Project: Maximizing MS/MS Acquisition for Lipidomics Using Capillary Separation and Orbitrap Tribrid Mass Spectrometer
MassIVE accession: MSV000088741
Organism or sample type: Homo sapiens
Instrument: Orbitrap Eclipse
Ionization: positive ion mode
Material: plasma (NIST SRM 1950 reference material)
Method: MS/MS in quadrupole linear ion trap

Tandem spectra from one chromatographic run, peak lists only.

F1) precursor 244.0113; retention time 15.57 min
[55.043,1301]; [68.950,5859]; [72.895,726]; [83.053,1919]; [95.102,927]; [96.035,633]; [97.045,1138]; [99.051,881]; [100.967,1157]; [105.043,629]; [111.048,1662]; [112.016,1022]; [115.094,9999]; [119.033,597]; [120.158,657]; [123.035,677]; [129.056,601]; [131.876,998]; [134.082,1450]; [135.102,1150]; [136.077,805]; [141.023,1000]; [145.854,1059]; [146.989,1366]; [159.991,1032]; [161.979,4226]; [189.158,634]; [189.868,727]; [193.171,761]; [200.032,660]; [204.139,910]; [210.888,796]; [217.904,1660]; [228.030,1318]; [228.923,621]; [236.133,608]

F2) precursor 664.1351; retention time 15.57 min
[69.047,411]; [70.073,231]; [79.012,1097]; [81.062,601]; [83.040,220]; [84.011,1272]; [95.045,532]; [97.083,1604]; [98.101,617]; [107.086,1468]; [122.039,236]; [124.107,581]; [125.082,1146]; [140.073,7226]; [142.131,1384]; [150.053,268]; [154.104,390]; [160.119,1791]; [168.067,8774]; [182.093,240]; [184.032,203]; [186.173,9999]; [200.055,430]; [621.746,227]; [646.080,740]

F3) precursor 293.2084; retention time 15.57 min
[56.982,961]; [58.948,442]; [67.053,394]; [69.030,698]; [71.001,809]; [83.104,405]; [95.052,1424]; [97.109,695]; [101.009,3247]; [107.019,727]; [109.056,1306]; [111.091,487]; [121.089,1042]; [123.005,9999]; [131.114,376]; [133.123,559]; [135.111,571]; [137.040,509]; [144.999,500]; [147.102,546]; [149.065,2082]; [159.100,478]; [161.036,707]; [163.107,694]; [173.054,432]; [175.062,635]; [193.213,560]; [197.102,1562]; [202.126,670]; [219.130,360]; [237.156,530]; [247.161,356]; [251.047,466]; [257.270,1525]; [265.159,636]; [275.274,1345]

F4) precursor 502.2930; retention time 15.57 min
[56.970,691]; [61.994,428]; [71.097,2173]; [86.983,1087]; [88.044,1822]; [88.995,9895]; [93.097,374]; [119.056,1004]; [121.099,4109]; [125.128,348]; [131.047,395]; [133.069,9999]; [135.031,770]; [147.086,1335]; [148.966,860]; [163.069,540]; [165.093,5947]; [177.103,3625]; [184.041,384]; [191.069,592]; [209.125,2640]; [221.063,443]; [235.222,383]; [247.176,3398]; [253.110,411]; [271.065,1188]; [291.282,7747]; [313.335,785]; [315.150,969]; [330.312,628]; [335.227,1229]; [359.114,9144]; [361.328,2658]; [441.310,353]; [443.254,2103]; [485.350,4569]

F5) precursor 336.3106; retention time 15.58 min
[55.039,2040]; [56.992,9844]; [66.921,2475]; [69.069,4023]; [71.097,8718]; [81.083,6224]; [83.111,5994]; [85.073,9999]; [86.110,1192]; [89.062,8798]; [93.008,2671]; [95.064,6195]; [97.025,4126]; [100.100,1728]; [106.995,1279]; [109.098,6034]; [111.129,3511]; [114.123,1019]; [121.119,1460]; [123.061,3761]; [124.927,1245]; [127.978,1497]; [133.059,3356]; [135.099,2478]; [137.153,2642]; [147.136,1566]; [148.995,2161]; [151.081,9970]; [152.990,1014]; [163.046,1055]; [175.219,1331]; [179.071,1125]; [205.105,1995]; [280.216,1072]; [301.074,2041]; [319.280,7930]

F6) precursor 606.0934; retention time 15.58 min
[71.055,2097]; [83.957,3100]; [84.990,6693]; [89.006,4626]; [90.086,1946]; [99.056,1744]; [103.999,4399]; [110.094,2816]; [111.127,2133]; [115.019,2557]; [120.980,2856]; [123.081,1661]; [128.046,9999]; [133.017,3459]; [134.099,3117]; [146.120,9707]; [164.982,1408]; [177.045,1987]; [184.047,8569]; [267.157,1389]; [285.035,2918]; [293.930,1509]; [305.126,3607]; [306.034,4179]; [307.182,2466]; [315.267,1749]; [335.204,1875]; [429.195,1904]; [471.746,1502]; [545.171,1508]; [547.129,1683]; [563.986,2505]; [564.436,1901]; [588.220,2839]; [589.397,2411]; [597.589,1649]

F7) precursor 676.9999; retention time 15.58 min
[109.031,407]; [259.970,479]; [296.160,413]; [356.834,3382]; [372.000,475]; [384.782,8612]; [385.299,659]; [399.730,2004]; [400.176,890]; [401.118,740]; [402.325,432]; [411.050,519]; [426.459,472]; [426.872,6049]; [441.726,2282]; [468.778,4647]; [469.168,2583]; [469.878,430]; [482.817,459]; [483.891,1774]; [484.494,519]; [510.930,7320]; [511.794,456]; [516.557,484]; [524.963,402]; [525.840,5395]; [526.288,672]; [548.918,390]; [553.010,9999]; [553.620,376]; [584.703,877]; [585.278,713]; [617.197,848]; [618.373,460]; [631.305,387]; [650.447,423]

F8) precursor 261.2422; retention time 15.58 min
[44.934,6677]; [54.939,847]; [57.037,9999]; [68.954,574]; [71.051,3319]; [78.960,481]; [81.042,674]; [83.056,462]; [89.001,4876]; [92.988,434]; [95.120,964]; [97.068,468]; [104.925,558]; [107.060,1599]; [119.068,841]; [120.964,1463]; [123.098,528]; [131.006,525]; [133.173,644]; [135.079,1213]; [144.882,495]; [148.990,4665]; [159.058,1494]; [159.968,509]; [161.006,1033]; [163.063,1937]; [173.110,595]; [177.105,563]; [187.211,1286]; [201.184,486]; [203.180,482]; [204.989,1718]; [216.066,548]; [219.077,2153]; [233.219,594]; [243.052,766]

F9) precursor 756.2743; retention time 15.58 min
[69.010,860]; [80.946,912]; [83.093,566]; [86.103,679]; [95.068,1189]; [97.073,355]; [111.104,474]; [123.141,1387]; [137.091,421]; [165.119,359]; [184.040,2374]; [204.206,293]; [239.258,612]; [260.007,321]; [264.193,626]; [278.134,364]; [282.219,9999]; [295.060,529]; [356.130,300]; [366.108,331]; [386.047,325]; [403.272,425]; [437.218,298]; [473.364,303]; [520.556,456]; [538.167,313]; [549.080,339]; [550.216,448]; [571.493,653]; [573.468,573]; [641.732,329]; [675.376,304]; [694.145,303]; [697.304,704]; [738.373,358]; [739.133,287]

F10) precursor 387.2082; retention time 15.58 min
[69.064,676]; [71.035,540]; [80.967,648]; [84.027,458]; [84.958,309]; [102.091,815]; [123.079,1380]; [129.116,388]; [133.083,353]; [135.023,315]; [143.038,605]; [147.047,806]; [148.987,1889]; [167.013,346]; [172.926,310]; [184.124,498]; [193.194,367]; [202.117,1066]; [216.047,637]; [223.004,506]; [225.065,445]; [274.986,1069]; [275.821,1317]; [276.162,1943]; [277.044,4140]; [285.154,341]; [287.062,308]; [299.018,700]; [318.004,722]; [329.301,388]; [331.154,524]; [332.133,3174]; [333.097,9999]; [334.751,317]; [371.315,467]; [384.903,341]

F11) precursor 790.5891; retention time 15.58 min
[69.084,571]; [70.992,603]; [73.044,766]; [85.102,623]; [86.975,2406]; [89.031,9999]; [97.040,637]; [116.086,505]; [117.000,2190]; [131.106,552]; [133.123,8070]; [135.031,637]; [141.081,512]; [150.892,529]; [177.044,4160]; [179.065,515]; [184.042,2455]; [201.176,598]; [233.234,1076]; [274.217,620]; [275.890,724]; [342.936,713]; [396.810,612]; [449.438,583]; [450.399,896]; [459.131,1994]; [487.285,551]; [518.501,3501]; [543.260,490]; [547.184,1009]; [568.366,763]; [591.190,539]; [618.681,688]; [649.359,740]; [772.566,1164]; [773.648,654]

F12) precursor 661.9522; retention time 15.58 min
[102.032,770]; [184.072,1886]; [303.932,841]; [355.847,1190]; [398.955,2513]; [411.899,2361]; [425.668,1257]; [426.673,1849]; [427.132,1644]; [453.811,4115]; [455.967,941]; [467.692,917]; [468.708,2993]; [469.139,1017]; [472.107,1544]; [482.767,1362]; [483.586,1637]; [489.251,894]; [496.000,2807]; [509.717,1043]; [510.832,9999]; [511.321,1308]; [514.036,982]; [519.162,922]; [519.506,1036]; [525.131,2850]; [534.439,890]; [537.621,1476]; [538.052,9584]; [556.478,774]; [577.543,1816]; [577.914,2073]; [618.646,1532]; [619.074,1075]; [619.894,4256]; [644.231,1181]

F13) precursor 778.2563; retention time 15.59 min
[85.987,906]; [142.118,687]; [149.154,1326]; [184.142,9999]; [210.133,628]; [225.193,792]; [238.015,701]; [241.069,605]; [257.307,1169]; [365.006,585]; [386.706,720]; [400.947,751]; [417.108,848]; [427.827,753]; [428.940,1666]; [443.728,862]; [459.194,2732]; [470.777,1316]; [485.818,2237]; [488.256,819]; [512.742,2690]; [516.806,1361]; [518.342,840]; [535.699,737]; [581.083,2517]; [593.937,754]; [608.021,1167]; [633.397,741]; [637.471,1005]; [661.010,627]; [676.373,983]; [717.848,1141]; [718.184,746]; [719.685,592]; [748.643,726]; [760.403,3515]

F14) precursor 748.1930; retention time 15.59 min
[81.069,3337]; [89.081,1138]; [95.118,3803]; [103.978,1169]; [109.004,1191]; [121.092,1312]; [133.160,2397]; [135.969,2350]; [140.084,1576]; [147.029,2274]; [163.141,3613]; [184.017,9462]; [201.042,945]; [202.216,1127]; [205.972,3027]; [207.992,9999]; [217.855,984]; [226.244,1653]; [233.000,1566]; [252.220,3679]; [260.045,1166]; [313.345,1526]; [364.137,1092]; [401.228,4087]; [455.056,1144]; [518.242,4033]; [568.343,1664]; [618.095,1025]; [628.127,1241]; [674.261,1099]; [684.037,1205]; [698.004,1105]; [701.068,1139]; [712.237,1304]; [713.499,981]; [730.273,4419]

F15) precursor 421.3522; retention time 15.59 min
[57.031,7591]; [68.981,1418]; [71.075,7099]; [81.061,1063]; [83.116,933]; [85.066,3852]; [86.103,568]; [89.043,9999]; [95.065,1062]; [97.123,1535]; [99.054,1064]; [109.121,1590]; [111.016,1099]; [121.048,971]; [123.050,1736]; [133.083,5256]; [137.047,770]; [145.120,584]; [148.986,1806]; [151.101,868]; [161.078,1134]; [163.202,686]; [171.105,5140]; [172.108,2161]; [174.897,607]; [177.088,1799]; [195.007,768]; [239.300,1575]; [309.221,1412]; [333.177,1486]; [347.262,995]; [360.838,586]; [363.422,1165]; [365.145,2556]; [385.170,760]; [403.252,2964]

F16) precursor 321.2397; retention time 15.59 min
[56.997,475]; [69.020,453]; [71.046,293]; [83.005,313]; [92.964,192]; [97.029,195]; [99.065,1417]; [107.115,385]; [111.086,245]; [119.104,223]; [123.164,677]; [135.111,256]; [149.018,420]; [151.001,363]; [161.142,227]; [163.139,318]; [165.061,553]; [170.924,213]; [189.092,252]; [214.980,201]; [219.152,303]; [220.203,345]; [220.986,227]; [222.078,212]; [236.972,490]; [238.065,737]; [247.232,207]; [257.007,258]; [261.150,283]; [265.037,355]; [275.210,221]; [285.182,410]; [286.167,696]; [303.260,1695]; [304.158,3899]; [321.240,9999]

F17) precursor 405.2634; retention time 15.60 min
[56.908,2071]; [66.981,500]; [71.017,3153]; [83.058,435]; [95.038,1464]; [109.130,2243]; [113.078,9999]; [123.088,562]; [125.127,405]; [127.087,2011]; [131.157,348]; [132.919,564]; [135.085,457]; [137.058,468]; [149.058,7953]; [151.090,518]; [193.081,353]; [224.091,650]; [226.073,481]; [226.964,513]; [228.151,472]; [239.035,535]; [241.184,569]; [249.166,345]; [293.207,556]; [295.943,371]; [298.074,478]; [303.210,494]; [331.261,410]; [332.143,765]; [349.076,709]; [349.416,350]; [363.197,531]; [369.174,476]; [387.386,701]; [388.327,422]

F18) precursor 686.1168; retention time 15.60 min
[108.980,3171]; [115.144,2507]; [149.007,3349]; [166.964,4055]; [203.150,2685]; [206.073,2285]; [221.119,3991]; [223.246,3100]; [224.947,3283]; [239.878,2256]; [242.222,2636]; [243.808,2707]; [284.845,4052]; [343.028,2519]; [343.916,2619]; [355.142,3806]; [355.939,2307]; [356.340,2810]; [359.244,2973]; [359.962,5473]; [360.970,9999]; [361.727,6738]; [409.191,2531]; [414.303,2273]; [417.380,2541]; [430.177,5029]; [432.117,4638]; [432.528,3069]; [475.942,3423]; [497.169,3593]; [509.400,2854]; [518.137,2448]; [557.206,2502]; [614.160,3674]; [669.492,2406]; [670.436,2370]

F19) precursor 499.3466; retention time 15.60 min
[86.111,425]; [133.062,201]; [159.106,226]; [184.101,9999]; [185.040,7133]; [186.083,8515]; [187.067,2286]; [481.391,610]

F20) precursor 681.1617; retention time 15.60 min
[79.026,457]; [81.074,359]; [84.045,650]; [86.108,400]; [95.015,557]; [97.053,1149]; [97.969,354]; [107.039,922]; [112.083,845]; [124.030,333]; [125.105,528]; [132.948,294]; [140.052,3567]; [142.142,1539]; [149.917,335]; [154.026,347]; [168.076,9525]; [183.837,652]; [184.152,388]; [185.108,440]; [186.135,9999]; [200.056,520]; [204.176,330]; [225.094,284]; [238.953,353]; [310.007,283]; [310.367,432]; [522.167,326]; [581.110,629]; [621.440,300]; [628.254,335]; [645.600,329]; [646.044,1241]; [646.425,384]; [663.110,286]; [663.455,643]

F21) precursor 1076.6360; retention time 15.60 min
[101.135,950]; [104.034,644]; [110.981,1526]; [128.967,884]; [147.138,459]; [164.937,274]; [182.984,1767]; [184.096,369]; [201.134,9110]; [202.176,279]; [255.033,1712]; [273.247,402]; [313.160,7787]; [383.279,460]; [401.335,9999]; [437.406,362]; [459.343,1072]; [460.215,407]; [509.339,277]; [513.435,1302]; [518.399,653]; [520.305,478]; [565.148,281]; [568.398,607]; [592.605,394]; [601.428,2580]; [713.346,669]; [716.158,300]; [742.473,404]; [801.406,576]; [801.757,414]; [878.650,1376]; [902.454,320]; [913.890,349]; [928.441,281]; [972.005,336]

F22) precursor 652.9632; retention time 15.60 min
[82.997,922]; [104.082,241]; [180.918,973]; [184.042,351]; [283.207,677]; [284.999,220]; [311.064,449]; [313.095,2659]; [331.015,227]; [337.088,495]; [339.075,235]; [356.657,352]; [367.184,2412]; [369.232,7773]; [399.687,272]; [400.713,210]; [426.849,435]; [441.865,258]; [468.872,625]; [483.901,331]; [509.253,233]; [510.677,227]; [511.053,433]; [525.947,795]; [541.235,1309]; [552.931,1017]; [596.870,605]; [597.274,9999]; [635.287,489]

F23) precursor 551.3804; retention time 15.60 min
[72.917,340]; [86.082,565]; [91.125,255]; [104.037,6576]; [119.051,738]; [120.123,235]; [146.962,445]; [149.038,1060]; [149.984,364]; [167.023,975]; [167.945,306]; [184.099,347]; [221.119,2347]; [222.105,1975]; [224.968,2129]; [225.992,1317]; [227.076,345]; [227.975,237]; [239.066,2954]; [239.954,2459]; [280.958,303]; [295.116,936]; [296.039,1332]; [299.037,1346]; [300.043,1317]; [314.166,270]; [346.289,457]; [355.994,359]; [369.171,642]; [370.020,1870]; [449.443,226]; [492.328,9999]; [515.441,249]; [533.227,217]

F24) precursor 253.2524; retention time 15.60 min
[54.949,3112]; [56.974,9999]; [67.061,3390]; [69.036,4185]; [71.020,4834]; [81.029,5789]; [83.048,2610]; [85.074,2381]; [93.129,1116]; [95.089,7033]; [97.050,2260]; [99.038,3814]; [107.106,1291]; [109.100,4815]; [111.123,984]; [113.077,1361]; [119.049,1039]; [121.080,1338]; [123.070,3192]; [133.159,1238]; [135.177,962]; [137.060,2353]; [140.994,3615]; [142.989,667]; [147.069,1104]; [150.953,658]; [155.000,2185]; [169.084,1121]; [179.045,1230]; [183.100,1145]; [193.077,868]; [197.125,5685]; [207.080,944]; [211.058,1978]; [225.213,4898]; [235.005,2015]

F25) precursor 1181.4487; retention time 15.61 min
[146.954,2925]; [313.298,2201]; [431.312,271]; [459.248,9999]; [459.779,248]; [469.002,239]; [518.077,1501]; [518.383,9228]; [518.849,1127]; [649.800,200]; [846.109,231]; [929.761,207]; [1007.269,282]

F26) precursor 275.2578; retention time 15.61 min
[44.942,390]; [57.013,1773]; [69.041,566]; [71.051,1145]; [81.068,545]; [85.086,1070]; [92.991,522]; [95.074,949]; [97.122,357]; [105.013,3872]; [107.065,3154]; [109.115,1208]; [111.065,384]; [119.139,544]; [121.133,1085]; [123.134,658]; [133.100,486]; [145.058,728]; [149.084,1194]; [159.043,478]; [161.092,533]; [162.994,785]; [165.071,451]; [169.013,660]; [173.095,499]; [175.185,577]; [177.149,593]; [187.010,540]; [197.087,2142]; [199.068,1698]; [201.135,1036]; [215.226,566]; [218.983,399]; [233.164,421]; [239.064,334]; [257.114,9999]

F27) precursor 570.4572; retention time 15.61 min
[71.061,416]; [89.061,866]; [104.113,7548]; [133.115,873]; [177.149,310]; [184.112,9999]; [258.109,214]; [511.281,780]; [552.411,1448]; [553.483,247]

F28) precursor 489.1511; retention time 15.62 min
[74.040,299]; [95.066,231]; [102.086,291]; [104.983,9999]; [119.136,442]; [122.994,5271]; [133.012,254]; [197.020,539]; [319.099,880]; [393.091,1314]; [411.136,6681]; [411.675,528]; [415.211,235]; [419.104,396]; [429.281,289]; [471.172,337]

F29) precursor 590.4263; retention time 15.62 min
[71.039,2756]; [87.083,845]; [89.024,9999]; [104.121,1647]; [115.003,469]; [121.086,1775]; [130.064,655]; [131.054,561]; [133.064,8847]; [134.923,494]; [147.049,796]; [149.075,428]; [165.038,3388]; [174.934,684]; [177.143,3195]; [184.231,366]; [191.144,788]; [209.000,1026]; [211.058,415]; [212.870,471]; [221.053,726]; [247.188,3569]; [289.197,435]; [291.219,8002]; [335.033,388]; [335.367,447]; [359.223,593]; [403.176,443]; [447.176,2096]; [449.350,489]; [487.192,651]; [529.228,447]; [531.161,1083]; [531.503,720]; [573.478,3596]; [590.431,5419]

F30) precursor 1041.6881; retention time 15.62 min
[86.012,546]; [104.089,1935]; [184.100,9999]; [496.355,1586]; [528.427,488]; [546.401,3315]

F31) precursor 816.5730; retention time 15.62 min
[86.086,1106]; [109.066,224]; [124.103,205]; [137.048,264]; [146.854,2350]; [149.087,398]; [159.129,206]; [173.090,225]; [177.160,235]; [183.961,888]; [194.087,216]; [198.190,275]; [259.967,546]; [288.179,200]; [294.239,429]; [313.091,720]; [320.266,310]; [459.249,8383]; [459.766,508]; [509.324,745]; [517.979,208]; [518.380,9999]; [519.182,309]; [526.822,206]; [568.324,223]; [816.571,429]

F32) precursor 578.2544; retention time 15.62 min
[86.042,1404]; [102.136,901]; [104.052,1806]; [119.016,312]; [147.008,648]; [158.985,478]; [184.021,886]; [237.895,341]; [251.954,437]; [262.951,3086]; [266.920,575]; [267.903,8232]; [268.712,348]; [269.814,586]; [270.171,476]; [283.946,2274]; [294.022,1936]; [295.937,343]; [304.192,255]; [311.217,277]; [313.071,405]; [322.043,9999]; [323.306,258]; [377.135,248]; [381.282,259]; [424.208,362]; [459.245,1156]; [488.335,274]; [490.325,411]; [501.266,406]; [507.105,281]; [518.386,2522]; [522.177,318]; [525.393,756]; [530.216,331]; [560.289,778]

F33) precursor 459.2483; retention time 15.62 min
[56.998,609]; [69.046,219]; [71.003,732]; [81.043,371]; [85.075,482]; [89.045,467]; [109.123,294]; [121.123,308]; [133.136,437]; [146.972,8725]; [149.012,465]; [159.035,1216]; [165.101,363]; [166.991,312]; [221.126,391]; [225.085,496]; [239.118,680]; [257.226,477]; [299.042,460]; [313.346,9999]; [316.172,542]; [335.277,361]; [381.328,1044]

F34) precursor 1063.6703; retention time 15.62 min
[86.056,1374]; [104.035,6201]; [146.909,2386]; [198.132,235]; [313.247,1791]; [363.192,269]; [458.920,475]; [459.321,6835]; [459.898,649]; [508.845,272]; [509.231,9999]; [509.660,369]; [510.347,250]; [518.437,7509]; [567.911,229]; [568.457,3855]

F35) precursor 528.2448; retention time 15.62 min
[56.978,415]; [66.960,249]; [69.039,796]; [71.030,730]; [78.982,353]; [81.066,605]; [83.071,1071]; [85.122,475]; [86.077,3386]; [89.030,700]; [93.131,411]; [95.082,465]; [97.092,916]; [102.090,1285]; [104.033,2961]; [107.047,289]; [111.042,545]; [119.093,312]; [121.114,382]; [125.053,529]; [133.041,1125]; [135.123,339]; [147.132,275]; [162.971,650]; [177.074,260]; [184.003,4488]; [195.230,498]; [331.064,295]; [331.396,354]; [356.197,262]; [387.309,9999]; [387.836,559]; [401.681,249]; [469.264,2448]; [510.427,866]; [511.468,374]

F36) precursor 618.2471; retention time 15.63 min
[86.011,265]; [97.048,216]; [102.091,429]; [104.073,1510]; [184.043,934]; [205.883,327]; [299.213,373]; [305.994,9999]; [313.304,352]; [346.043,399]; [356.831,232]; [357.731,594]; [384.881,292]; [385.892,534]; [386.344,202]; [400.750,576]; [401.474,204]; [427.811,1172]; [442.798,219]; [469.801,460]; [484.883,266]; [512.257,306]; [526.986,270]; [536.050,210]; [553.963,517]; [559.242,316]; [600.523,235]

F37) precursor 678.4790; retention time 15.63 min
[71.071,1164]; [85.064,948]; [86.084,565]; [87.036,795]; [89.030,5961]; [104.118,434]; [107.078,337]; [121.045,475]; [123.035,353]; [124.919,340]; [131.028,560]; [133.028,5732]; [146.856,534]; [149.100,1085]; [163.135,339]; [165.076,1084]; [175.075,524]; [177.072,2123]; [184.017,9999]; [193.032,406]; [208.979,662]; [211.111,683]; [221.161,635]; [235.055,474]; [247.263,1738]; [291.239,5419]; [483.410,638]; [489.406,340]; [504.202,396]; [518.148,416]; [525.653,352]; [529.354,402]; [542.257,504]; [625.436,509]; [661.557,947]; [678.486,5815]

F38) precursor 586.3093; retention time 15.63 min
[71.031,292]; [86.011,1060]; [87.035,285]; [89.027,295]; [104.083,1532]; [133.131,212]; [146.945,1855]; [184.156,284]; [203.002,208]; [229.225,320]; [283.189,368]; [313.260,2234]; [335.244,265]; [385.706,381]; [459.307,8402]; [518.334,9999]; [526.270,265]; [527.357,287]; [568.104,204]; [569.504,221]

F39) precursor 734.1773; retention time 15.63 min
[83.087,499]; [85.011,511]; [95.056,759]; [97.010,568]; [100.064,459]; [129.999,427]; [137.994,362]; [147.135,590]; [149.022,2717]; [167.085,1076]; [184.012,4238]; [194.131,591]; [201.078,439]; [210.158,9218]; [212.143,7157]; [219.921,345]; [224.132,903]; [234.887,631]; [238.184,9999]; [307.146,392]; [313.067,367]; [364.156,391]; [383.063,507]; [404.369,545]; [459.192,815]; [511.010,720]; [518.257,537]; [518.565,510]; [527.884,381]; [565.005,346]; [616.208,403]; [631.109,712]; [673.841,356]; [716.460,754]; [717.079,500]; [717.460,1733]

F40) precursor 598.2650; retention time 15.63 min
[86.086,638]; [104.116,548]; [184.052,9999]; [255.010,235]; [281.897,1305]; [314.036,695]; [324.078,214]; [493.060,230]; [496.262,1886]; [542.211,627]; [552.282,1988]
